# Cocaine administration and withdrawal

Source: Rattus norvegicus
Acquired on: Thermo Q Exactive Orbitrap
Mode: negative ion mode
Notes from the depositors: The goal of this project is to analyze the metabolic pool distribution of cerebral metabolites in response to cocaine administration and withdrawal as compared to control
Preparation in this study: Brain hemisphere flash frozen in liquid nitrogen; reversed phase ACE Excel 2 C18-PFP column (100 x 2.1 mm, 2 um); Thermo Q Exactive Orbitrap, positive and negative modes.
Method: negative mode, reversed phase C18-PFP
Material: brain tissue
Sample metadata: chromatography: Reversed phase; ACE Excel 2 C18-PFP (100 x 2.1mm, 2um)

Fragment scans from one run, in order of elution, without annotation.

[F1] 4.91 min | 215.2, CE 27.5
# m/z (Th)	Rel. Int. %
169.1	33
170.2	3
171.2	3
179.1	6
195.2	5
197.1	100
198.2	9

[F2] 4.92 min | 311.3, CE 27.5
# m/z (Th)	Rel. Int. %
139.0	3
171.0	5
181.2	2
193.1	3
211.2	4
267.2	2
293.2	100
294.2	16

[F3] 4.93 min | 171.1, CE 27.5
# m/z (Th)	Rel. Int. %
127.0	1
153.0	1
171.1	100

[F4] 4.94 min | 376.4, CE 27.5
# m/z (Th)	Rel. Int. %
234.0	10
257.4	9
298.3	12
301.2	19
313.3	8
314.2	28
315.3	7
330.6	10
331.3	15
332.3	16
333.3	8
343.2	50
344.2	12
357.2	11
358.3	100
359.3	38
360.2	22
361.3	7

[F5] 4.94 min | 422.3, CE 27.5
# m/z (Th)	Rel. Int. %
123.9	48
150.8	5
203.0	25
229.1	5
231.1	3
232.1	28
233.1	3
256.0	30
257.0	5
314.3	6
316.1	100
317.1	13
377.3	4
378.2	3
390.1	4
394.2	3
406.2	4
407.3	4

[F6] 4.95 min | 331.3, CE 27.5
# m/z (Th)	Rel. Int. %
273.1	5
287.1	2
313.2	100
314.3	24
331.3	5

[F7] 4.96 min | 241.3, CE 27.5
# m/z (Th)	Rel. Int. %
110.9	4
113.0	29
127.1	100
128.1	7
129.0	4
143.1	4
167.1	3
168.9	3
177.0	6
184.3	26
195.1	2
196.2	3
197.2	12
198.1	2
222.1	3
223.2	34
224.3	4
241.4	3

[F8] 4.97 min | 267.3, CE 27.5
# m/z (Th)	Rel. Int. %
155.1	6
157.1	45
167.1	14
179.2	82
180.1	13
181.1	25
195.4	5
204.8	10
208.2	5
221.1	5
222.3	7
223.2	78
224.2	16
231.2	6
235.1	5
249.1	100
250.3	15
267.2	5

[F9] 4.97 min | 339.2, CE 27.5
# m/z (Th)	Rel. Int. %
171.1	4
183.0	11
184.0	3
209.1	3
221.1	8
237.0	4
265.1	75
277.2	100
278.4	18
283.3	2
294.1	3
295.2	7
296.3	3
307.3	3
321.2	39
322.2	7
324.2	3
339.2	5

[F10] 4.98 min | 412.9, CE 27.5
# m/z (Th)	Rel. Int. %
369.0	100

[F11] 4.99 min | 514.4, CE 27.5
# m/z (Th)	Rel. Int. %
351.2	1
353.3	7
354.4	2
369.2	1
370.4	2
371.4	3
388.3	1
412.4	2
430.4	1
432.3	1
450.5	2
469.3	2
471.3	1
495.6	1
496.3	6
497.5	3
512.5	1
514.3	100

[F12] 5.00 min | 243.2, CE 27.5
# m/z (Th)	Rel. Int. %
97.0	4
99.0	8
127.1	15
197.1	100
198.1	6
207.1	14
223.1	18
224.1	9
225.2	20
243.1	8

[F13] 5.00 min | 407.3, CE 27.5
# m/z (Th)	Rel. Int. %
251.2	5
289.2	11
290.3	2
325.3	7
326.5	2
327.3	12
333.3	3
341.3	3
343.3	72
344.3	16
345.3	100
346.2	18
353.2	16
354.3	4
362.6	3
371.2	13
372.3	2
389.3	7

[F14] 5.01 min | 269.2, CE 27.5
# m/z (Th)	Rel. Int. %
169.0	46
170.1	3
171.1	5
197.1	9
223.1	4
251.2	100
252.2	10

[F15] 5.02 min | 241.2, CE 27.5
# m/z (Th)	Rel. Int. %
81.0	2
83.0	14
139.1	5
141.2	3
157.0	25
197.1	17
223.1	100
224.1	13

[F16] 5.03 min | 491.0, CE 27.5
# m/z (Th)	Rel. Int. %
348.4	3
384.7	3
401.1	3
407.3	6
416.3	3
417.3	4
419.5	4
429.4	100
430.4	3
433.1	4
446.3	4
447.4	10
454.6	4
455.6	2
459.3	3
472.2	16
473.3	65
491.2	3

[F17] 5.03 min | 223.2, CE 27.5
# m/z (Th)	Rel. Int. %
96.0	15
98.1	3
124.0	8
141.0	100
195.1	7
205.1	7
222.9	4

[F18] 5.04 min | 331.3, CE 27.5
# m/z (Th)	Rel. Int. %
313.3	100
314.3	20
331.4	4

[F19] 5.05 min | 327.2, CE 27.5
# m/z (Th)	Rel. Int. %
165.0	5
197.1	4
213.2	2
251.3	9
265.3	27
277.2	3
283.2	2
295.2	100
296.2	20
297.2	7
309.2	16
310.2	3

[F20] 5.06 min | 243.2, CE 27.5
# m/z (Th)	Rel. Int. %
83.0	2
84.9	4
141.1	13
157.2	2
197.1	100
198.2	9
199.2	3
207.1	8
223.2	7
225.2	11

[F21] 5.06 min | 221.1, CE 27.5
# m/z (Th)	Rel. Int. %
123.0	5
177.1	100
201.1	2
203.1	7

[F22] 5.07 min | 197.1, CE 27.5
# m/z (Th)	Rel. Int. %
83.0	1
153.0	1
154.1	1
165.1	1
179.1	17
197.1	100

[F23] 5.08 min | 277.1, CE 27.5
# m/z (Th)	Rel. Int. %
205.2	59
233.1	100

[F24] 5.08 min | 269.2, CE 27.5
# m/z (Th)	Rel. Int. %
111.1	2
127.1	10
139.1	23
141.0	37
153.1	3
155.1	12
156.4	2
157.0	24
197.1	3
221.3	3
223.2	5
225.2	85
226.2	8
233.2	3
251.2	100
252.2	8
269.2	8

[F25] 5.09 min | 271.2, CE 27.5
# m/z (Th)	Rel. Int. %
142.1	2
183.2	4
209.1	5
211.2	24
212.2	3
223.2	2
225.2	89
226.2	24
227.2	2
251.5	5
252.3	22
253.2	100
254.3	20
269.2	5
271.3	3

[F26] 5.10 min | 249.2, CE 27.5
# m/z (Th)	Rel. Int. %
205.1	100
206.1	9

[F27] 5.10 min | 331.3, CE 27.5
# m/z (Th)	Rel. Int. %
313.3	100
314.3	15
331.3	4

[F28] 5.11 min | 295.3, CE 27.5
# m/z (Th)	Rel. Int. %
183.1	12
185.1	56
186.2	4
188.9	4
195.1	2
207.1	5
209.2	3
235.1	6
236.2	2
237.2	4
251.2	7
265.2	3
267.3	3
277.2	100
278.3	15
292.2	3

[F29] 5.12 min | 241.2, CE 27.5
# m/z (Th)	Rel. Int. %
141.1	100

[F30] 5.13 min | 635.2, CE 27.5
# m/z (Th)	Rel. Int. %
227.0	3
245.1	9
253.4	2
307.0	8
407.2	100
408.3	11
463.2	10
481.2	25
482.4	3
543.2	12
